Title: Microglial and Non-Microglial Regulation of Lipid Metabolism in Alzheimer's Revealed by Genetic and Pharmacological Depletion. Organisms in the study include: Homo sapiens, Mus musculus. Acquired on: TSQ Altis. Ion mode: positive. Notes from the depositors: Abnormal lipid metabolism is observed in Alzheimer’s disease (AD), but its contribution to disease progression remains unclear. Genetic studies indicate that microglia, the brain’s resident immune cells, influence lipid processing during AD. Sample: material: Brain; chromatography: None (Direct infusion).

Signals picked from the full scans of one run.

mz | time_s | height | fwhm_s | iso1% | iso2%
919.8 | 47 | 1.1e5 | 10 | - | -
627.0 | 47 | 1.1e5 | 12 | - | -
869.4 | 47 | 9.7e4 | 3 | - | -
503.9 | 48 | 2.6e5 | 6 | - | -
870.8 | 48 | 2.5e5 | 9 | - | -
628.1 | 48 | 2.0e5 | 11 | - | -
944.9 | 48 | 1.9e5 | 11 | - | -
870.5 | 48 | 1.7e5 | 20 | - | -
544.2 | 48 | 1.7e5 | 9 | - | -
940.5 | 48 | 1.7e5 | 12 | - | -
504.3 | 48 | 1.5e5 | 8 | - | -
633.7 | 48 | 1.4e5 | 11 | - | -
962.9 | 48 | 1.4e5 | 13 | - | -
986.2 | 48 | 1.3e5 | 4 | - | -
899.0 | 48 | 1.2e5 | 5 | - | -
922.7 | 48 | 9.6e4 | 6 | - | -
711.0 | 48 | 2.8e5 | 5 | - | -
719.9 | 48 | 2.0e5 | 11 | - | -
827.5 | 48 | 1.7e5 | 3 | - | -
535.4 | 48 | 1.7e5 | 20 | - | -
516.8 | 48 | 1.4e5 | 7 | - | -
906.1 | 48 | 1.4e5 | 4 | - | -
591.8 | 48 | 1.3e5 | 3 | - | -
925.3 | 48 | 1.2e5 | 5 | - | -
539.8 | 48 | 1.2e5 | 2 | - | -
717.1 | 48 | 1.1e5 | 6 | - | -
524.2 | 49 | 2.4e5 | 12 | - | -
745.1 | 49 | 1.7e5 | 13 | - | -
576.1 | 49 | 1.6e5 | 5 | - | -
701.2 | 49 | 1.5e5 | 7 | - | -
583.3 | 49 | 1.5e5 | 4 | - | -
864.7 | 49 | 1.5e5 | 7 | - | -
608.5 | 49 | 1.2e5 | 5 | - | -
989.9 | 49 | 9.3e4 | 3 | - | -
517.7 | 49 | 2.6e5 | 4 | - | -
521.1 | 49 | 2.6e5 | 5 | - | -
516.0 | 49 | 2.5e5 | 6 | - | -
746.8 | 49 | 2.2e5 | 6 | - | -
598.3 | 49 | 2.1e5 | 5 | - | -
505.5 | 49 | 1.5e5 | 6 | - | -
